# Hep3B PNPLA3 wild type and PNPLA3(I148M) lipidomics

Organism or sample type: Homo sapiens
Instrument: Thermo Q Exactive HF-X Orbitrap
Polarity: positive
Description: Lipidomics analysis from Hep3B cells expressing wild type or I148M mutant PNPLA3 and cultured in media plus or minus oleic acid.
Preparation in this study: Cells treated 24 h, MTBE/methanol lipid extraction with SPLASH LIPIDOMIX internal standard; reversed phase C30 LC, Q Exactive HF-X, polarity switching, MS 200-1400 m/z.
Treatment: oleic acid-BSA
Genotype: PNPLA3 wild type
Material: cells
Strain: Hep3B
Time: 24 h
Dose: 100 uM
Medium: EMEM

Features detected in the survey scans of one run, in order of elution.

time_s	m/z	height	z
1050	339.2893	2.0e6	1
1050	660.5978	9.4e5	-
1050	1376.1914	8.5e5	1
1051	1246.1618	2.5e6	1
1051	834.7177	2.0e6	1
1051	839.6759	1.7e6	1
1051	600.6077	1.0e6	1
1051	799.6793	5.7e5	1
1052	860.7338	1.4e6	1
1052	818.6625	9.9e5	1
1052	865.6894	9.5e5	1
1052	720.6509	9.2e5	1
1052	383.3308	6.4e5	-
1052	724.6597	1.7e6	1
1052	887.7481	8.2e5	-
1052	886.7499	7.6e5	-
1052	891.7046	7.4e5	1
1052	826.7138	5.7e5	-
1053	995.9114	6.3e5	1
1055	656.6317	1.8e6	1
1055	810.7186	1.6e6	1
1055	678.6881	1.0e6	1
1055	837.7329	9.1e5	-
1056	822.6738	3.0e6	-
1056	647.5590	1.2e6	1
1057	642.6033	6.8e5	1
1058	673.5745	2.1e6	1
1058	662.6446	1.2e6	-
1058	644.6346	8.7e5	-
1058	689.5497	6.0e5	-
1058	645.6346	5.9e5	-
1059	823.6771	1.7e6	-
1059	816.6513	8.3e5	1
1060	854.6574	6.4e5	1
1060	698.6428	5.0e6	1
1060	720.6976	1.1e6	1
1061	676.6606	6.5e6	1
1061	658.6498	4.6e6	1
1063	608.6342	6.6e6	1
1063	652.6739	7.4e5	1
1063	747.6639	7.2e5	-
1064	630.6164	1.3e6	1
1066	638.6471	6.6e5	1
1066	736.6451	5.8e5	1
1070	1030.8051	1.6e6	1
1070	1061.7761	6.0e5	1
1071	1056.8206	4.8e6	1
1071	603.5346	1.7e6	1
1071	339.2894	8.0e5	-
1073	889.7628	1.3e6	-
1073	1202.3347	1.1e6	1
1073	912.7662	7.2e5	1
1074	836.7335	4.0e6	1
1074	862.7496	4.0e6	1
1074	1322.2651	3.5e6	1
1074	688.6008	3.3e6	1
1074	614.6239	2.9e6	1
1074	1300.2829	2.5e6	1
1074	656.6290	1.7e6	1
1074	867.7047	1.7e6	1
1074	678.6874	1.5e6	1
1074	577.5190	1.5e6	1
1074	383.3308	1.3e6	-
1074	856.6780	1.3e6	1
1074	264.2685	1.2e6	-
1074	841.6865	1.1e6	1
1074	760.6919	8.2e5	-
1074	696.5924	7.3e5	1
1074	708.6979	7.0e5	-
1074	829.7169	4.5e6	1
1075	840.7288	1.5e6	-
1075	886.7508	7.1e5	-
1076	217.1046	7.2e5	-
1077	808.7020	9.0e5	1
1077	834.7193	8.6e5	1
1078	762.6611	6.8e5	1
1079	735.5695	1.3e6	1
1081	721.5799	7.1e5	1
1085	830.6635	5.5e6	1
1085	676.6607	7.8e5	1
1086	995.9114	1.2e6	1
1086	939.7838	9.1e5	-
1087	271.1515	1.3e6	-
1087	912.7650	7.2e5	1
1087	664.6624	6.4e5	-
1088	888.7650	1.4e6	-
1088	1362.9443	6.3e5	1
1090	795.6286	6.0e6	1
1090	839.6645	4.1e6	1
1090	817.6103	3.9e6	1
1090	868.6766	1.1e6	1
1090	833.5843	1.0e6	1
1090	854.6990	7.5e5	1
1091	711.5687	1.6e6	1
1091	622.6499	1.5e6	1
1091	796.6993	8.0e5	1
1091	706.6140	6.2e5	-
1092	652.6603	1.2e6	1
1092	855.7438	1.1e6	1
1092	940.7386	8.7e5	1
1092	671.5761	7.4e5	1
1093	890.7803	7.6e6	1
1093	864.7648	6.6e6	1
1093	895.7360	4.1e6	1
1093	869.7198	4.0e6	1
1093	1388.9602	3.5e6	1
1093	917.7931	2.3e6	1
1093	864.7087	1.4e6	1
1093	911.7085	1.0e6	1
1093	573.4874	8.9e5	1
1093	885.6933	8.6e5	1
1093	234.0972	8.1e5	-
1093	1438.9751	6.8e5	1
1093	1371.9333	5.7e5	1
1094	838.7491	2.2e6	1
1094	843.7022	1.4e6	1
1094	1276.3531	8.4e5	1
1095	788.6760	2.0e6	1
1097	945.7506	7.8e5	1
1097	681.5944	6.3e5	1
1098	938.7808	1.5e6	1
1098	965.7994	1.3e6	1
1098	940.7969	1.3e6	-
1098	964.7965	1.3e6	-
1098	943.7365	9.4e5	1
1098	969.7542	7.8e5	1
1098	819.6460	5.9e5	1
1099	1397.9493	1.3e6	1
1099	1465.9942	1.1e6	-
1099	1419.9272	9.5e5	1
1099	664.6616	2.7e6	-
1100	696.6502	3.5e6	1
1100	646.6502	2.3e6	1
1101	727.6207	4.8e6	1
1101	687.6294	2.9e6	1
1101	423.3831	2.7e6	1
1101	712.6449	2.0e6	1
1101	339.2893	2.0e6	1
1101	1464.9908	1.2e6	-
1101	743.5909	8.2e5	-
1101	313.2736	8.0e5	-
1101	661.6123	6.3e5	1
1101	705.6370	5.8e5	-
1102	738.6606	7.9e6	1
1102	890.7237	1.2e6	1
1102	759.5911	6.5e5	-
1102	493.4250	6.0e5	1
1102	850.7490	5.8e5	1
1103	575.5031	1.9e6	1
1103	652.6603	1.6e6	1
1103	743.6182	1.4e6	1
1103	604.5379	7.0e5	-
1104	866.7799	6.7e6	1
1104	871.7356	4.2e6	1
1104	549.4877	1.7e6	1
1104	898.7594	1.4e6	-
1104	940.7409	1.1e6	1
1104	887.7090	8.5e5	1
1104	934.8043	7.3e5	1
1105	916.7385	1.2e6	1
1105	1445.9430	1.1e6	1
1105	687.5719	1.0e6	1
1105	785.6068	9.0e5	-
1105	883.7755	8.3e5	1
1105	946.8259	8.2e5	-
1106	769.6315	2.9e6	1
1106	369.3515	2.8e6	1
1106	1423.9630	1.4e6	1
1106	662.6812	1.1e6	1
1106	840.7619	8.2e5	1
1106	1084.8514	7.2e5	1
1106	908.7874	6.1e5	1
1107	966.7544	2.8e6	1
1107	766.6824	1.8e6	1
1107	820.7027	6.0e5	-
1107	971.7094	6.0e5	1
1108	520.5088	6.0e5	-
1109	1058.8356	2.8e6	1
1109	898.7221	2.0e6	1
1109	1402.9751	1.5e6	1
1109	845.6620	1.2e6	-
1110	903.6624	1.4e6	1
1110	865.7084	9.5e5	-
1110	605.5499	7.6e5	1
1110	1032.8202	7.2e5	1
1110	814.6916	4.6e6	-
1110	887.6884	1.6e6	1
1110	776.7487	1.0e6	1
1110	1491.0065	9.8e5	1
1110	909.7440	9.4e5	1
1110	844.6797	5.9e5	-
1110	518.4929	5.9e5	-
1112	840.7076	6.1e6	1
1112	940.7968	3.7e6	1
1112	914.7805	2.8e6	1
1112	696.6501	1.8e6	1
1112	1449.9789	8.4e5	1
1112	383.3306	1.6e6	-
1112	830.6973	1.4e6	1
1112	945.7526	1.0e6	1
1112	919.7388	1.0e6	-
1112	1471.9563	6.4e5	1
1113	805.6861	8.6e5	-
1113	802.7648	6.8e5	1
1113	1350.3728	6.4e5	1
1114	918.8113	5.5e6	1
1114	923.7664	2.4e6	1
1114	1428.9901	1.7e6	1
1114	603.5346	1.5e6	-
1114	945.8223	1.5e6	-
1114	913.7230	9.2e5	1
1114	367.3358	8.8e5	-
1114	884.7799	5.9e5	-
1115	897.7507	3.8e6	1
1115	867.7829	3.1e6	-
1115	871.7351	2.7e6	-
1115	792.6980	2.1e6	-
1115	577.5189	2.0e6	1
1115	857.7595	9.6e5	-
1115	1364.9599	6.0e5	1
1116	862.7492	2.9e6	1
1116	658.6469	8.6e5	1
1116	680.7031	6.1e5	1
1117	836.7334	3.1e6	1
1119	1390.9753	4.9e6	1
1119	916.7388	2.9e6	1
1119	1373.9481	7.9e5	1
1119	921.6947	6.2e5	-
1120	847.6977	7.3e5	-
1120	942.7545	4.2e6	1
1120	678.6757	3.5e6	1
1120	872.7106	2.7e6	1
1120	660.6651	2.4e6	1
1120	1455.0059	1.2e6	1
1120	700.6589	1.1e6	-
1120	947.7101	7.3e5	1
1120	911.7095	7.2e5	1
1121	865.7679	5.5e6	-
1121	804.6825	1.7e6	-
1121	896.7396	1.6e6	-
1122	917.7949	2.8e6	-
1122	795.6469	2.5e6	1
1123	1399.9643	3.2e6	1
1123	916.7955	2.9e6	-
1123	811.6219	9.3e5	-
1123	757.6307	6.8e5	1
1124	752.6760	3.8e6	1
1124	369.3514	3.7e6	1
1124	968.7699	3.0e6	1
1124	707.6062	2.0e6	-
1124	845.6629	1.9e6	-
1124	1421.9421	1.6e6	1
1124	663.5709	1.5e6	1
1124	887.6521	1.1e6	1
1124	922.7546	9.3e5	-
1124	277.2161	9.1e5	-
1124	726.6604	8.3e5	1
1124	828.7108	8.3e5	-
1124	685.5546	8.1e5	1
1124	861.6369	6.5e5	1
1124	736.6813	5.8e5	-
1125	778.6917	5.5e6	1
1125	967.8186	2.7e6	-
1125	295.2267	9.5e5	-
1126	871.6786	3.3e6	-
1126	940.7971	1.2e6	-
1126	783.6453	8.9e5	1
1126	966.8122	8.8e5	-
1127	942.8092	2.0e6	1
1128	776.7490	1.1e6	1
1129	802.7641	1.8e6	1
1129	846.6948	1.7e6	-
1129	948.7669	9.5e5	-
1129	904.7958	8.9e5	1
1129	784.7549	7.0e5	1
1129	824.7458	6.6e5	-
1129	897.6943	3.9e6	1
1129	1493.0215	2.4e6	1
1129	790.7612	1.9e6	1
1129	1447.9575	1.9e6	1
1129	954.7894	1.8e6	1
1129	913.6683	1.4e6	1
1129	573.4874	8.6e5	-
1129	926.7846	7.7e5	-
1129	959.7433	6.6e5	1
1129	909.7484	6.5e5	1
1129	1425.3923	6.4e5	1
1130	1425.9789	3.5e6	1
1130	928.7718	1.5e6	1
1130	878.7791	8.3e5	1
1130	602.5220	6.5e5	-
1131	866.7790	2.2e6	1
1131	854.7245	1.2e6	-
1131	601.5187	9.7e5	-
1131	883.7323	7.4e5	1
1132	968.7700	8.1e6	1
1132	973.7258	1.2e6	1
1132	995.7828	1.1e6	1
1132	840.7648	6.9e5	1
1133	942.7547	5.7e6	1
1133	1404.9895	1.2e6	1
1133	682.6143	1.1e6	-
1133	947.7110	9.4e5	1
1133	599.5031	7.7e5	1
1133	994.7864	7.0e5	-
1134	923.7106	1.5e6	1
1134	964.7960	8.7e5	1
1134	855.7269	7.6e5	-
1134	938.7814	7.2e5	1
1134	488.4825	6.9e5	-
1135	804.7106	4.6e6	1
1135	1451.9945	2.4e6	1
1135	1473.9716	1.4e6	1
1135	871.6791	1.2e6	-
1135	809.6621	1.1e6	1
1136	968.8238	1.5e6	1
1136	994.8408	7.7e5	1
1136	800.6874	6.6e5	-
1136	313.1431	5.8e5	-
1138	847.6773	6.0e6	1
1138	1431.0060	3.0e6	1
1138	894.8077	2.8e6	1
1138	921.8277	2.3e6	1
1138	947.8399	9.3e5	1
1139	821.6627	5.1e6	1
1139	863.6512	1.8e6	1
1139	837.6367	1.4e6	1
1139	899.7611	1.3e6	1
1139	896.7113	1.1e6	-
1140	875.7009	8.1e5	-
1140	890.6721	5.8e5	-
1141	873.6918	3.0e6	-
1142	1495.0366	3.5e6	1
1142	966.8110	8.6e5	-
1142	907.7258	8.5e5	-
1142	992.8275	8.4e5	1
1143	367.3357	1.7e6	-
1143	950.7279	7.7e5	-
1144	1457.0211	2.8e6	1
1144	808.7394	2.1e6	1
1144	682.6139	1.3e6	-
1144	786.2255	8.2e5	-
1144	760.5258	6.7e5	-
1144	297.2420	6.3e5	-
1144	772.9329	6.3e5	-
1144	493.4249	8.0e6	1
1144	813.6370	6.3e6	1
1144	549.4875	6.1e6	1
1144	495.4409	5.3e6	1
1144	822.7159	5.1e6	1
1144	787.6227	5.0e6	1
1144	467.4093	4.8e6	1
1144	745.6290	2.1e6	1
1144	1515.3495	1.8e6	1
1144	1546.3195	1.8e6	1
1144	1572.3362	1.3e6	1
1144	854.7221	1.3e6	-
1144	370.3545	1.0e6	-
1144	799.2695	9.5e5	-
1144	709.6226	9.0e5	-
1144	1501.4112	8.7e5	-
1144	999.7419	7.9e5	1
1144	949.7253	7.7e5	-
1145	848.7328	6.8e6	1
1145	1392.9902	3.0e6	1
1145	1541.3659	3.0e6	1
1145	523.4719	1.8e6	1
1145	1520.3047	1.2e6	1
1145	796.7080	1.1e6	-
1145	904.8326	9.0e5	1
1145	279.2316	6.6e5	-
1146	968.7702	5.9e6	1
1146	892.7956	5.6e6	1
1146	520.5087	3.9e6	1
1146	906.7546	3.8e6	1
1146	750.6965	3.8e6	1
1146	1567.3809	2.4e6	1
1146	802.7652	1.2e6	1
1146	776.7492	1.0e6	-
1146	1423.9607	1.0e6	1
1146	724.6815	9.6e5	-
1146	451.4143	9.2e5	-
1146	1562.2960	6.5e5	1
1147	1401.9783	2.0e6	1
1147	778.7625	1.5e6	1
1148	804.7795	7.4e6	1
1148	547.4718	6.4e6	1
1148	944.8242	1.0e6	-
1148	943.8138	7.0e5	-
1149	830.7246	3.7e6	1
1149	841.6564	1.3e6	-
1150	875.7524	2.6e6	-
1150	860.7702	1.4e6	-
1150	658.5961	1.2e6	-
1150	730.6596	1.0e6	-
1150	826.6888	8.0e5	-
1150	811.9205	7.2e5	-
1150	867.7836	6.9e5	-
1150	825.6117	5.7e5	-
1150	1674.3831	5.7e5	-
